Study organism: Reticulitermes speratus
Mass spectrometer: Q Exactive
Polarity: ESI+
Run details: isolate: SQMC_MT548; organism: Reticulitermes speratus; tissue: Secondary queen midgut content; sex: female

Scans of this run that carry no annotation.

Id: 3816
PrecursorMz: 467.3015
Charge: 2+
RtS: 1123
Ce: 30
x: [73.0291, 80.0553, 87.0449, 89.0605, 91.5911, 91.5955, 102.0678, 107.0714, 115.2192, 117.0915, 124.0809, 131.0702, 133.0863, 134.0889, 149.1178, 155.0990, 164.1049, 175.0972, 177.1126, 186.1179, 199.1260, 221.1380, 245.6501, 283.1747, 327.2026, 332.9925, 486.9815, 743.0771]
relInt: [10, 11, 13, 100, 4, 3, 6, 3, 3, 3, 8, 6, 79, 5, 11, 6, 6, 3, 27, 4, 4, 5, 3, 5, 3, 3, 3, 3]

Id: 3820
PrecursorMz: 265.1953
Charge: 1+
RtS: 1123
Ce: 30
x: [52.0682, 59.0500, 78.9978, 81.9389, 84.9605, 90.9771, 97.0083, 127.0733, 132.0451, 135.0029, 139.0553, 139.0729, 145.0179, 163.0283, 170.8374, 181.0392, 181.1021, 205.0743, 224.9558, 225.1019]
relInt: [4, 9, 12, 5, 40, 10, 100, 52, 7, 8, 26, 58, 6, 36, 5, 7, 15, 11, 7, 10]

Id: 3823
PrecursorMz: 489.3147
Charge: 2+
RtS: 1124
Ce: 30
x: [73.0290, 73.2760, 80.0551, 87.0399, 87.0445, 89.0605, 90.0638, 91.5903, 91.5949, 99.5795, 102.0682, 107.0710, 115.0755, 117.0917, 124.0816, 131.0704, 133.0863, 134.0898, 149.1176, 155.0997, 177.1126, 199.1257, 221.1382, 473.0404, 698.8139, 742.8447, 807.0004, 972.5473]
relInt: [9, 3, 8, 3, 21, 100, 5, 4, 4, 3, 9, 6, 4, 4, 6, 4, 84, 5, 7, 5, 28, 7, 5, 4, 4, 4, 4, 4]

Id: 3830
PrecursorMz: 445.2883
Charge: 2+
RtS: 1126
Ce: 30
x: [69.4632, 73.0290, 80.0550, 87.0447, 89.0605, 90.0635, 91.0580, 91.5900, 91.5951, 98.7412, 102.0680, 124.0812, 130.8024, 133.0862, 133.4968, 134.0895, 149.1180, 153.5457, 155.0998, 167.0560, 177.1123, 199.1255, 221.1389, 236.1357, 359.0291, 521.8365, 806.6912]
relInt: [3, 8, 13, 13, 100, 4, 5, 4, 7, 3, 9, 6, 4, 75, 3, 4, 7, 4, 5, 4, 29, 4, 4, 4, 5, 5, 4]

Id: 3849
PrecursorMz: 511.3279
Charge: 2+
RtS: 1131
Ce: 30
x: [73.0291, 73.2444, 80.0555, 87.0448, 89.0605, 91.5899, 91.5957, 102.0683, 106.5896, 124.0807, 131.0700, 133.0862, 156.9124, 177.1131, 199.1248, 221.1380, 318.1903, 327.2045, 390.4863, 543.6979]
relInt: [13, 6, 9, 17, 100, 12, 11, 16, 5, 9, 6, 71, 5, 25, 6, 13, 6, 6, 6, 6]

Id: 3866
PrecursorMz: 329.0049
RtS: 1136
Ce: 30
x: [98.9848, 159.0423, 174.9927, 176.9897, 184.9695, 223.2543, 226.8945, 227.0162, 254.8894, 264.8723, 265.8771, 282.8844, 283.8885, 324.9306]
relInt: [100, 11, 6, 5, 20, 3, 6, 6, 6, 17, 4, 8, 4, 4]

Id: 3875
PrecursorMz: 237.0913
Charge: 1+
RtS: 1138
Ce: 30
x: [70.9585, 72.9379, 78.9978, 88.9691, 90.9772, 97.0083, 106.9927, 111.0237, 111.9850, 113.9641, 125.0030, 130.9794, 134.9872, 139.0545, 146.9746, 148.9897, 149.0240, 149.0392, 152.9978, 156.0109, 167.0497, 172.0424, 174.0219, 177.0342, 179.1432, 195.0445, 209.0972, 237.0909]
relInt: [5, 5, 9, 4, 6, 42, 55, 6, 9, 6, 100, 9, 34, 9, 5, 5, 15, 9, 86, 7, 29, 5, 7, 21, 7, 21, 9, 10]

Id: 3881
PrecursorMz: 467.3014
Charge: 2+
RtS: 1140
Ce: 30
x: [73.0291, 73.0657, 80.0553, 87.0451, 89.0606, 90.0637, 91.5941, 99.9491, 102.0682, 107.0710, 119.0677, 124.0813, 131.0704, 133.0863, 134.0894, 149.1174, 155.0997, 175.0975, 177.1124, 198.2168, 199.1255, 217.5965, 221.1385, 239.1496, 283.1746, 392.8886, 665.6206, 704.8959]
relInt: [9, 4, 14, 17, 100, 6, 8, 3, 13, 4, 3, 8, 3, 89, 6, 13, 9, 3, 30, 3, 4, 3, 9, 3, 5, 3, 3, 3]

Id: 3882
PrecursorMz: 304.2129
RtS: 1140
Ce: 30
x: [69.0707, 111.1174, 112.1207, 199.1696]
relInt: [30, 100, 7, 7]

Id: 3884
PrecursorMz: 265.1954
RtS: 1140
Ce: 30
x: [59.0500, 74.9485, 78.9978, 84.9605, 87.0448, 90.9773, 95.8939, 97.0082, 102.9706, 127.0730, 132.0452, 135.0036, 139.0556, 139.0728, 145.0176, 149.0242, 163.0283, 181.0390, 181.1020, 194.1158, 205.0743, 225.1020, 246.2900]
relInt: [9, 5, 18, 46, 9, 13, 6, 100, 8, 64, 7, 8, 34, 63, 11, 10, 32, 7, 16, 5, 15, 11, 6]

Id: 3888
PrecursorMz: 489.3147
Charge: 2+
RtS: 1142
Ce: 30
x: [73.0292, 73.0657, 80.0553, 87.0446, 89.0606, 90.0633, 91.5934, 102.0683, 107.0706, 124.0813, 131.0708, 133.0863, 134.0893, 149.1175, 152.4288, 155.0996, 175.0970, 177.1123, 221.1384, 223.6158, 283.1754, 455.8122, 589.9188, 625.1268, 649.3948, 829.4932, 876.6849, 912.8707]
relInt: [10, 4, 12, 14, 100, 4, 10, 10, 5, 6, 5, 89, 6, 9, 4, 5, 5, 28, 7, 4, 4, 4, 4, 5, 4, 4, 4, 4]

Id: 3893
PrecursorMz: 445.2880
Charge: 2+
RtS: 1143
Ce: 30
x: [69.0706, 71.0490, 73.0291, 73.0657, 77.1328, 80.0554, 80.2936, 87.0448, 89.0606, 91.0582, 91.5905, 91.5954, 94.2313, 102.0680, 102.9389, 107.0707, 124.0812, 131.0706, 133.0863, 134.0898, 145.9349, 149.1176, 155.0993, 177.1127, 221.1385, 283.1756, 327.2035, 359.0297]
relInt: [4, 3, 10, 4, 4, 13, 3, 14, 100, 7, 6, 6, 3, 13, 3, 7, 6, 4, 89, 9, 4, 12, 10, 32, 4, 7, 5, 10]

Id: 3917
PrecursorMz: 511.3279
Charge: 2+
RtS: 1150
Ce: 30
x: [73.0290, 74.4111, 74.7033, 79.7197, 87.0447, 89.0605, 91.5912, 91.5974, 105.7236, 133.0865, 144.7516, 177.1125, 180.6719, 221.1386, 265.1677, 283.1743, 338.8021, 353.9330, 522.8803, 667.6240, 1014.5667]
relInt: [12, 6, 7, 7, 20, 100, 30, 13, 7, 88, 7, 29, 7, 15, 7, 7, 8, 8, 8, 10, 8]

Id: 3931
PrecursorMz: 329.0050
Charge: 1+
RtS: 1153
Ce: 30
x: [74.0465, 98.9848, 116.9949, 159.0423, 174.9926, 176.9891, 184.9695, 226.8942, 227.0158, 245.8144, 264.8737, 265.8765, 306.9222]
relInt: [2, 100, 3, 15, 9, 6, 24, 3, 9, 3, 9, 3, 3]

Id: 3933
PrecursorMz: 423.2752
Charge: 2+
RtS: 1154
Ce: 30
x: [59.2317, 73.0295, 83.2979, 89.0606, 90.9774, 91.5944, 106.5124, 127.1128, 133.0862, 144.4031, 149.0237, 177.1122, 303.8210, 345.5431, 575.6329]
relInt: [8, 10, 10, 100, 17, 30, 8, 10, 54, 10, 11, 22, 11, 10, 12]

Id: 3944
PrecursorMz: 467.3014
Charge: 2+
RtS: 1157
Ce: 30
x: [71.9750, 73.0291, 73.0657, 80.0552, 87.0448, 89.0605, 90.0638, 91.5942, 102.0684, 107.0582, 107.0710, 120.0448, 124.0809, 131.0704, 132.4338, 133.0863, 134.0896, 149.1175, 155.0993, 164.1052, 168.1069, 177.1125, 221.1388, 247.0533, 283.1760, 343.2689, 364.8750, 453.7685]
relInt: [3, 9, 5, 11, 16, 100, 4, 5, 10, 3, 5, 2, 9, 3, 2, 79, 5, 9, 4, 3, 3, 24, 9, 3, 3, 3, 3, 3]

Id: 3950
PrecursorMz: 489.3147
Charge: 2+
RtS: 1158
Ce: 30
x: [73.0291, 73.0658, 75.7922, 80.0552, 85.6341, 87.0449, 89.0605, 91.5930, 98.6594, 102.0681, 107.0710, 107.1429, 110.1928, 123.6170, 124.0815, 128.2659, 131.0710, 133.0863, 146.0946, 149.1176, 177.1128, 199.1254, 221.1380, 408.3327, 478.8812, 755.1898, 767.1367, 939.1972]
relInt: [10, 5, 3, 12, 3, 18, 100, 7, 3, 12, 4, 3, 3, 4, 5, 3, 7, 75, 4, 10, 27, 4, 7, 3, 3, 4, 4, 4]

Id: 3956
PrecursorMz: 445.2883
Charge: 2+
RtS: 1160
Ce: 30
x: [62.6960, 69.0708, 70.4941, 73.0290, 77.5426, 80.0553, 87.0446, 89.0605, 90.0638, 91.5944, 102.0683, 107.0709, 124.0810, 131.0699, 133.0864, 149.1177, 155.0995, 164.1041, 177.1124, 221.1377, 262.7802, 294.9586, 316.2760, 320.5725, 359.0306]
relInt: [3, 4, 3, 11, 3, 11, 12, 100, 4, 10, 11, 4, 11, 4, 73, 8, 7, 5, 35, 8, 3, 4, 4, 4, 8]

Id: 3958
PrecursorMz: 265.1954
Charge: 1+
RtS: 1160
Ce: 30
x: [59.0501, 78.0162, 78.9978, 84.9605, 87.0446, 90.9771, 97.0082, 102.9713, 103.0963, 127.0732, 135.0025, 139.0553, 139.0729, 145.0173, 149.0237, 163.0283, 181.1015, 205.0743, 225.1032]
relInt: [8, 4, 10, 34, 8, 6, 100, 6, 4, 49, 5, 35, 59, 11, 13, 27, 11, 11, 10]

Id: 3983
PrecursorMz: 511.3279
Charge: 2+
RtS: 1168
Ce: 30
x: [73.0292, 80.0553, 87.0448, 89.0606, 91.5927, 97.5926, 102.0682, 124.0816, 125.7688, 131.0709, 133.0865, 144.5023, 145.6804, 147.1022, 177.1130, 235.0721, 247.1816, 286.8449, 301.8856, 318.9728, 442.1025]
relInt: [14, 12, 17, 100, 13, 8, 15, 8, 6, 8, 75, 7, 9, 8, 36, 7, 7, 9, 7, 8, 7]

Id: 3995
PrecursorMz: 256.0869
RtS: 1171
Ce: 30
x: [128.9506, 130.9789, 131.9743, 145.9661, 146.9611, 154.3701, 156.0105, 163.9767, 174.0210, 216.0667, 221.1535]
relInt: [100, 47, 45, 50, 55, 20, 50, 67, 99, 37, 26]

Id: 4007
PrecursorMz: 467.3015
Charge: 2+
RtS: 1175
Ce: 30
x: [68.4040, 73.0289, 80.0553, 85.8606, 87.0445, 89.0606, 90.0637, 90.6484, 91.5906, 91.5954, 102.0681, 107.0708, 109.3844, 124.0810, 131.0705, 133.0863, 134.0899, 149.1171, 155.0992, 177.1126, 186.1191, 199.7114, 201.0945, 205.0960, 221.1382, 283.1744, 449.0471, 909.7594]
relInt: [3, 9, 14, 3, 11, 100, 3, 3, 3, 5, 9, 9, 3, 12, 3, 81, 6, 12, 8, 27, 3, 3, 3, 3, 4, 5, 3, 3]

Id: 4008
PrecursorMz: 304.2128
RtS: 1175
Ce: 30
x: [69.0707, 111.1174, 112.1207, 199.1696]
relInt: [29, 100, 7, 7]

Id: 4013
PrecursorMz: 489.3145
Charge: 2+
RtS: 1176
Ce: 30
x: [73.0292, 80.0552, 87.0448, 89.0606, 90.0637, 91.5933, 93.4778, 102.0681, 113.0604, 124.0812, 131.0707, 133.0863, 137.2312, 138.8960, 142.3002, 146.0944, 149.1179, 155.0996, 175.0976, 177.1124, 199.1259, 211.7765, 221.1389, 416.6671, 824.1451, 904.3451]
relInt: [10, 9, 17, 100, 5, 6, 3, 12, 3, 13, 5, 89, 3, 3, 3, 4, 10, 5, 4, 35, 5, 3, 10, 4, 5, 4]

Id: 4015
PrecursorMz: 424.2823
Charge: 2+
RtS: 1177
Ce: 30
x: [60.1618, 60.1653, 65.0029, 73.6805, 73.7527, 84.2143, 89.0603, 90.9774, 91.5933, 124.0812, 133.0859, 149.0239, 160.3476, 164.9817, 179.7094, 246.5785, 251.0473, 251.8138, 270.6902, 370.6423, 421.9764]
relInt: [20, 22, 21, 22, 22, 22, 80, 44, 89, 28, 100, 39, 29, 22, 26, 24, 26, 27, 28, 31, 27]

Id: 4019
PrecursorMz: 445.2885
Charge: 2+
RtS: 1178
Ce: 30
x: [69.0706, 73.0293, 73.0652, 80.0553, 85.8043, 87.0447, 89.0606, 91.0578, 91.5899, 91.5956, 102.0680, 107.0707, 124.0812, 133.0863, 134.0902, 145.7718, 149.1181, 155.0995, 164.1052, 175.6090, 177.1125, 199.1266, 212.9738, 221.1397, 359.0303, 468.7124, 700.9070, 842.6285]
relInt: [5, 11, 4, 12, 4, 12, 100, 7, 8, 7, 12, 6, 9, 86, 5, 4, 11, 6, 5, 4, 27, 7, 4, 8, 6, 4, 5, 4]

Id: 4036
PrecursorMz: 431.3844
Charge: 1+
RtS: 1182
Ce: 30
x: [55.1390, 57.0765, 58.6332, 63.3014, 64.5172, 69.4984, 76.2952, 90.9772, 91.5917, 107.7762, 165.3101, 372.7534]
relInt: [25, 21, 21, 26, 23, 22, 24, 42, 100, 26, 29, 27]

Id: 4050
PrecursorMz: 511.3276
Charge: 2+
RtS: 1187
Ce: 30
x: [73.0292, 79.3937, 80.0551, 83.6998, 87.0446, 89.0605, 91.5918, 102.0685, 117.8929, 124.0810, 133.0864, 133.1858, 134.0892, 149.1178, 177.1117, 221.1400, 304.8613, 306.9147, 382.1035, 479.3375, 536.2231]
relInt: [12, 8, 9, 8, 19, 100, 29, 10, 8, 10, 70, 8, 9, 12, 38, 8, 7, 9, 8, 9, 9]

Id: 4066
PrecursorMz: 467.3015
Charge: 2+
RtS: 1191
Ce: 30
x: [73.0291, 73.0652, 80.0552, 80.3304, 83.5337, 87.0450, 89.0606, 90.0637, 90.9775, 91.5933, 102.0682, 102.5701, 107.0709, 124.0812, 133.0863, 134.0896, 146.0938, 149.1177, 155.0993, 162.9690, 164.1049, 177.1123, 180.0207, 186.7390, 199.1263, 221.1393, 283.1730, 486.6253]
relInt: [9, 5, 15, 3, 3, 17, 100, 3, 3, 6, 12, 3, 8, 8, 87, 5, 5, 11, 9, 4, 4, 28, 3, 3, 6, 7, 4, 3]

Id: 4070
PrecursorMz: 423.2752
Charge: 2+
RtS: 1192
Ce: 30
x: [60.8751, 84.3623, 89.0605, 90.9776, 91.5912, 91.5969, 107.2197, 113.6476, 114.5972, 125.2653, 129.6180, 133.0863, 141.0485, 145.8657, 147.1522, 161.9868, 177.1127, 217.2521, 235.7363, 325.5654, 548.1585, 715.2137]
relInt: [10, 12, 100, 13, 35, 20, 11, 12, 11, 11, 10, 77, 12, 12, 11, 11, 35, 13, 14, 12, 11, 12]

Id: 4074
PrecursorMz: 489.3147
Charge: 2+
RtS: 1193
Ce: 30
x: [73.0290, 73.0654, 80.0554, 87.0448, 89.0606, 91.5932, 95.8105, 102.0683, 107.0710, 109.1527, 117.0913, 124.0808, 131.0710, 133.0863, 134.0901, 149.1180, 155.0995, 175.0970, 177.1126, 199.1251, 221.1378, 248.8714, 344.9771, 352.6851, 466.7935, 472.8180]
relInt: [10, 7, 13, 16, 100, 9, 4, 10, 5, 4, 4, 10, 5, 92, 6, 15, 7, 6, 38, 7, 6, 3, 4, 3, 4, 4]

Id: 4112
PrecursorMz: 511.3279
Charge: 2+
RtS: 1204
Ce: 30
x: [73.0294, 80.0551, 87.0447, 89.0605, 89.7043, 91.5943, 102.0683, 104.1077, 112.8959, 116.7613, 133.0864, 142.4344, 177.1124, 181.0461, 194.9878, 396.6981, 515.4547, 948.6287]
relInt: [8, 10, 18, 100, 6, 27, 15, 12, 8, 5, 68, 9, 22, 6, 6, 7, 7, 8]

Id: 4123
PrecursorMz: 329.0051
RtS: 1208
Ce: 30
x: [54.9603, 90.9771, 98.9848, 159.0424, 170.8059, 174.9924, 176.9900, 184.9696, 219.1256, 227.0170, 264.8740, 266.9003, 314.2546]
relInt: [2, 5, 100, 12, 2, 9, 5, 22, 3, 11, 3, 3, 2]

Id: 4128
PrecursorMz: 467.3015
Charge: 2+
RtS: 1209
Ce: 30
x: [71.5800, 73.0291, 80.0554, 81.3268, 87.0449, 89.0606, 91.5897, 91.5958, 102.0680, 124.0812, 131.0708, 133.0863, 146.0943, 149.1177, 155.0999, 175.0965, 177.1128, 199.1271, 221.1404, 258.7043, 283.1759, 649.9641, 841.6356]
relInt: [3, 11, 7, 3, 14, 100, 5, 6, 9, 8, 5, 85, 5, 9, 10, 3, 26, 4, 6, 3, 6, 4, 3]

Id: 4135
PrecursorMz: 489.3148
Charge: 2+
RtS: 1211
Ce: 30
x: [73.0292, 73.0656, 80.0552, 87.0448, 89.0606, 90.0636, 91.5906, 91.7231, 102.0682, 107.0707, 108.9921, 117.0916, 123.1225, 124.0811, 131.0706, 133.0863, 134.0898, 149.1176, 155.0996, 177.1124, 221.1392, 756.2240]
relInt: [14, 5, 8, 15, 100, 7, 9, 3, 7, 7, 4, 5, 3, 5, 6, 90, 4, 13, 9, 30, 9, 4]

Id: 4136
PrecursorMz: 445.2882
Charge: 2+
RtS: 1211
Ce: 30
x: [70.2481, 73.0290, 73.0654, 80.0555, 87.0446, 89.0606, 89.3350, 90.0637, 91.5900, 91.5950, 102.0683, 107.0711, 124.0811, 131.0705, 133.0864, 134.0894, 149.1176, 155.0994, 177.1127, 199.1266, 221.1393, 228.6385, 359.0298, 360.0287, 483.5876, 500.2196, 625.1152, 717.5983]
relInt: [3, 13, 4, 10, 12, 100, 3, 5, 4, 5, 10, 7, 9, 6, 82, 8, 10, 8, 31, 5, 5, 4, 10, 4, 4, 5, 5, 4]

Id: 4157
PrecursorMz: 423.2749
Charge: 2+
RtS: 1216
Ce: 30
x: [60.2407, 72.1444, 74.3719, 80.0561, 80.7075, 89.0607, 90.9771, 91.5935, 99.3888, 102.0682, 103.9885, 133.0863, 149.1176, 155.0997, 164.9337, 168.2667, 177.1130, 221.1396, 376.3287, 522.0325, 829.2437]
relInt: [8, 9, 12, 12, 10, 100, 14, 28, 9, 19, 8, 63, 17, 13, 9, 11, 29, 12, 11, 12, 13]

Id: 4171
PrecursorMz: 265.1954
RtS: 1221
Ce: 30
x: [59.0500, 78.9977, 84.9605, 87.0449, 90.9773, 97.0084, 101.0601, 102.1376, 102.9707, 127.0731, 129.0204, 132.0439, 135.0037, 139.0551, 139.0726, 145.0176, 149.0238, 150.9164, 163.0284, 172.9524, 181.0382, 181.1022, 205.0745, 207.1003, 222.9615, 225.1033]
relInt: [10, 11, 49, 6, 12, 100, 5, 5, 6, 43, 5, 5, 8, 28, 46, 10, 13, 5, 27, 6, 9, 17, 11, 4, 5, 12]

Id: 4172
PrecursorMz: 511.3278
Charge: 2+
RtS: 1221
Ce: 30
x: [73.0290, 73.6320, 75.4106, 78.9598, 80.0558, 85.2268, 87.0250, 87.0451, 89.0605, 91.5927, 97.5658, 101.7750, 102.0681, 109.8679, 133.0863, 134.0894, 155.0999, 177.1129, 190.6723, 272.7242, 304.3419, 398.4779, 459.1712]
relInt: [8, 6, 6, 6, 10, 7, 6, 12, 100, 13, 6, 6, 7, 6, 80, 8, 7, 24, 7, 7, 6, 7, 7]

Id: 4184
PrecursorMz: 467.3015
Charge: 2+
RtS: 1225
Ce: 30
x: [73.0291, 73.0656, 80.0554, 87.0449, 89.0605, 90.0636, 91.5951, 102.0683, 107.0708, 111.0737, 117.0921, 124.0812, 131.0705, 133.0863, 134.0896, 146.0941, 149.1174, 155.0996, 175.0981, 177.1129, 177.6149, 178.1167, 199.1259, 221.1386, 265.1652, 283.1770, 358.6201, 599.0306]
relInt: [9, 4, 9, 14, 100, 4, 4, 12, 6, 3, 3, 7, 7, 91, 6, 4, 11, 5, 3, 32, 3, 4, 6, 9, 4, 4, 3, 3]

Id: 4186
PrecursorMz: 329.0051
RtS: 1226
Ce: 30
x: [53.9564, 98.9848, 159.0422, 174.9924, 176.9896, 184.9693, 227.0171, 264.8746, 282.8855, 288.9753, 306.9166]
relInt: [3, 100, 16, 13, 5, 25, 5, 6, 3, 3, 3]

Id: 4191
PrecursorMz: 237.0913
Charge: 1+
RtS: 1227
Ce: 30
x: [59.0502, 70.9585, 72.9376, 78.9975, 88.9691, 90.9776, 97.0082, 106.9925, 111.0239, 111.9850, 125.0031, 130.9794, 134.9871, 139.0551, 146.9744, 149.0236, 149.0392, 152.9978, 156.0116, 161.1334, 167.0500, 174.0219, 177.0340, 179.1436, 195.0444, 209.0979, 216.0686, 237.0919]
relInt: [3, 5, 4, 10, 4, 5, 29, 58, 8, 9, 100, 8, 37, 10, 4, 17, 7, 78, 6, 5, 27, 9, 25, 8, 19, 7, 7, 6]

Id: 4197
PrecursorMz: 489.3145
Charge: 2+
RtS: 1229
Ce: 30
x: [71.0536, 73.0292, 73.0654, 73.4353, 80.0553, 81.9433, 87.0450, 88.7723, 89.0606, 90.0638, 91.5926, 99.0324, 100.5525, 102.0685, 107.0706, 110.1579, 124.0813, 131.0703, 133.0864, 134.0900, 146.2071, 149.1174, 155.0993, 177.1128, 202.1922, 219.4942, 221.1371, 283.1758]
relInt: [3, 7, 5, 4, 8, 4, 16, 3, 100, 5, 7, 5, 3, 8, 8, 3, 7, 4, 88, 7, 3, 8, 4, 29, 5, 3, 4, 6]

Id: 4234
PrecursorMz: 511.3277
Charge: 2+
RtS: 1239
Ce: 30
x: [73.0288, 80.0556, 87.0448, 89.0605, 90.0640, 91.5913, 99.8400, 102.0684, 107.0706, 124.0811, 133.0862, 134.0899, 155.0980, 157.4940, 175.3399, 177.1126, 221.1392, 283.1760, 288.7454, 809.8497, 915.4033]
relInt: [15, 7, 10, 100, 7, 28, 6, 9, 8, 12, 80, 7, 7, 7, 7, 26, 11, 7, 7, 8, 9]

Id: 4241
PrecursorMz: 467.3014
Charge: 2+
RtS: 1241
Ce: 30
x: [69.0706, 73.0290, 80.0553, 84.2726, 87.0449, 89.0605, 90.0640, 91.5898, 91.5949, 102.0681, 107.0713, 124.0813, 126.2484, 131.0707, 133.0864, 134.0894, 149.1176, 155.0995, 173.1564, 177.1127, 199.1258, 221.1380, 283.1766, 294.4994, 497.1690, 752.9944, 761.1141, 813.2545]
relInt: [3, 11, 9, 3, 16, 100, 4, 4, 6, 12, 5, 10, 3, 4, 83, 6, 10, 6, 3, 28, 6, 6, 5, 4, 3, 3, 3, 4]

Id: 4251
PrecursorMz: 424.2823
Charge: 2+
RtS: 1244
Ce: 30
x: [60.0382, 63.1386, 87.0448, 89.0605, 90.9772, 91.5910, 91.5958, 133.0862, 139.4884, 176.2131, 177.1131, 396.5858, 712.1029, 767.2263, 833.4710]
relInt: [15, 17, 19, 100, 27, 29, 26, 54, 19, 20, 29, 22, 23, 25, 23]

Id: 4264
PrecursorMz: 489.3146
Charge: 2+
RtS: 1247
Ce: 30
x: [71.1063, 73.0290, 74.4440, 80.0552, 87.0449, 89.0605, 90.0638, 91.5908, 91.5954, 91.9968, 95.0527, 102.0680, 107.0712, 122.0768, 124.0806, 131.0708, 133.0863, 134.0892, 146.0946, 149.1177, 155.0993, 162.7663, 177.1123, 199.1256, 221.1391, 274.3874, 506.6607]
relInt: [3, 15, 3, 8, 17, 100, 4, 5, 4, 3, 4, 13, 6, 4, 10, 5, 81, 6, 5, 15, 5, 4, 34, 6, 7, 3, 5]

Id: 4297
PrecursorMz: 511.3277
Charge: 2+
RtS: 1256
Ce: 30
x: [73.0292, 80.0554, 87.0447, 89.0604, 91.5929, 92.3064, 96.8447, 121.4477, 124.0815, 133.0864, 134.0899, 147.8384, 149.1180, 155.0992, 177.1125, 193.2395, 227.2718, 295.7155]
relInt: [8, 8, 17, 100, 19, 6, 7, 7, 7, 78, 7, 8, 14, 8, 31, 7, 7, 9]

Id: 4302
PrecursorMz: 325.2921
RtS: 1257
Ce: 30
x: [75.0269, 93.0375, 97.0289, 222.9621, 284.2963, 325.2936]
relInt: [45, 100, 19, 16, 17, 21]

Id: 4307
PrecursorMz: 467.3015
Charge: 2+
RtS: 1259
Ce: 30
x: [73.0290, 80.0551, 87.0448, 89.0605, 90.0637, 91.4124, 91.5935, 95.5690, 102.0687, 107.0709, 112.4937, 117.0913, 124.0809, 131.0705, 133.0863, 134.0898, 146.0939, 149.1179, 155.0993, 159.1021, 168.1069, 175.0967, 177.1122, 221.1385, 379.4485, 441.9327, 679.9743, 890.8491]
relInt: [10, 8, 13, 100, 4, 2, 8, 3, 12, 6, 2, 4, 7, 4, 85, 4, 4, 8, 5, 3, 5, 4, 30, 6, 2, 2, 3, 3]

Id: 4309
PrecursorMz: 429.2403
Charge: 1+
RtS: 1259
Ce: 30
x: [71.0036, 116.0147, 155.0169, 327.0789, 399.9217]
relInt: [54, 68, 65, 100, 77]
